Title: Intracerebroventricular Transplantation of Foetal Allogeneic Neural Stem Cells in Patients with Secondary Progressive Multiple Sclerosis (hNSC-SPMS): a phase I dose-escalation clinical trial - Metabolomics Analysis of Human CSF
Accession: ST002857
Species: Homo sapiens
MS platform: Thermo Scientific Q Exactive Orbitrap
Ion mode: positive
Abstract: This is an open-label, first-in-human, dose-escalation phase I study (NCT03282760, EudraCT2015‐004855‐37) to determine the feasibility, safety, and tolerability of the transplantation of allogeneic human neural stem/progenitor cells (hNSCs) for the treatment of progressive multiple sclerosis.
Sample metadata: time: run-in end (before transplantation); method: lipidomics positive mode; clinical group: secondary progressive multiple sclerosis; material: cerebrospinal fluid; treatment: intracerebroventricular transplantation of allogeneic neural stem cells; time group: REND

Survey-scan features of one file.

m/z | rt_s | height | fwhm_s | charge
352.968 | 24 | 1.1e5 | 25 | -
286.996 | 25 | 1.5e5 | 25 | -
334.235 | 25 | 1.1e5 | 5 | -
236.162 | 25 | 1.1e5 | 6 | -
363.156 | 25 | 6.0e4 | 14 | -
298.178 | 27 | 1.4e5 | 6 | -
397.141 | 27 | 8.6e4 | 5 | -
204.993 | 27 | 7.3e4 | 42 | -
169.094 | 27 | 5.5e4 | 6 | -
413.090 | 27 | 5.1e4 | 11 | -
228.196 | 28 | 2.3e5 | 9 | -
649.123 | 28 | 1.3e5 | 17 | -
147.113 | 28 | 6.6e4 | 19 | -
651.121 | 28 | 6.4e4 | 10 | -
360.958 | 28 | 5.8e4 | 28 | -
657.018 | 29 | 1.7e5 | 17 | -
397.201 | 29 | 1.5e5 | 5 | -
295.117 | 29 | 1.5e5 | 5 | -
739.021 | 29 | 1.2e5 | 13 | 1
135.080 | 29 | 1.2e5 | 5 | -
672.995 | 29 | 9.6e4 | 13 | -
163.075 | 29 | 8.7e4 | 6 | -
529.291 | 29 | 8.7e4 | 6 | -
288.030 | 29 | 8.0e4 | 11 | -
821.024 | 29 | 7.5e4 | 9 | -
598.977 | 29 | 7.0e4 | 15 | -
516.974 | 29 | 6.9e4 | 20 | -
180.978 | 29 | 6.6e4 | 63 | -
680.979 | 29 | 6.0e4 | 10 | -
504.296 | 29 | 4.4e4 | 6 | -
844.984 | 29 | 4.2e4 | 8 | -
490.280 | 29 | 4.0e4 | 6 | -
272.017 | 29 | 3.9e4 | 18 | -
130.086 | 29 | 3.4e4 | 29 | -
590.993 | 30 | 1.4e5 | 18 | -
754.998 | 30 | 6.0e4 | 9 | -
659.017 | 30 | 4.0e4 | 6 | -
508.990 | 33 | 2.2e5 | 23 | 1
222.005 | 33 | 9.7e4 | 46 | -
353.070 | 33 | 9.6e4 | 6 | -
192.138 | 33 | 6.3e4 | 5 | -
535.001 | 33 | 6.2e4 | 19 | -
658.020 | 33 | 5.5e4 | 13 | -
426.987 | 34 | 2.1e5 | 29 | 1
241.141 | 34 | 9.9e4 | 6 | -
363.955 | 34 | 7.9e4 | 38 | -
370.995 | 34 | 5.5e4 | 24 | -
198.989 | 34 | 4.7e4 | 44 | -
617.005 | 34 | 4.6e4 | 14 | -
169.035 | 34 | 2.3e4 | 9 | -
191.070 | 34 | 2.0e4 | 9 | -
206.027 | 36 | 1.4e5 | 45 | -
415.052 | 36 | 3.0e4 | 6 | -
540.147 | 36 | 2.0e4 | 6 | -
288.992 | 37 | 1.4e5 | 31 | -
355.028 | 37 | 1.2e5 | 8 | -
452.998 | 37 | 9.2e4 | 20 | -
241.036 | 37 | 7.6e4 | 46 | -
341.050 | 37 | 6.4e4 | 8 | -
225.148 | 37 | 6.2e4 | 6 | -
183.011 | 37 | 5.1e4 | 44 | -
505.198 | 37 | 4.5e4 | 19 | -
445.958 | 37 | 3.1e4 | 14 | -
154.120 | 37 | 2.7e4 | 13 | -
429.047 | 38 | 1.9e5 | 8 | 1
367.245 | 38 | 3.5e4 | 35 | -
487.280 | 38 | 3.2e4 | 6 | -
411.272 | 38 | 2.4e4 | 6 | -
327.008 | 39 | 4.4e4 | 6 | -
287.034 | 39 | 4.0e4 | 5 | -
457.198 | 39 | 3.6e4 | 10 | -
391.091 | 39 | 3.1e4 | 9 | -
642.209 | 39 | 2.2e4 | 9 | -
585.270 | 41 | 1.4e5 | 6 | -
345.046 | 41 | 1.4e5 | 6 | 1
279.030 | 41 | 1.1e5 | 8 | -
331.188 | 41 | 1.1e5 | 5 | -
339.042 | 41 | 9.1e4 | 9 | -
286.037 | 41 | 6.3e4 | 6 | -
326.064 | 41 | 5.7e4 | 6 | -
361.024 | 41 | 5.6e4 | 9 | -
367.028 | 41 | 5.5e4 | 9 | -
345.059 | 41 | 5.1e4 | 8 | -
367.041 | 41 | 4.9e4 | 8 | -
369.262 | 41 | 3.6e4 | 20 | -
294.243 | 42 | 3.7e4 | 23 | -
188.176 | 42 | 3.2e4 | 37 | -
384.976 | 42 | 2.4e4 | 11 | -
290.990 | 42 | 2.2e4 | 17 | -
362.957 | 43 | 5.2e4 | 37 | -
513.006 | 43 | 4.4e4 | 32 | -
209.153 | 43 | 4.3e4 | 27 | -
265.168 | 43 | 2.7e4 | 6 | -
230.000 | 45 | 8.5e4 | 6 | -
270.068 | 45 | 5.1e4 | 5 | -
203.093 | 45 | 3.0e4 | 28 | -
190.144 | 45 | 2.1e4 | 30 | -
317.089 | 46 | 2.4e5 | 6 | -
289.059 | 46 | 2.3e5 | 8 | -
359.056 | 46 | 2.2e5 | 6 | -
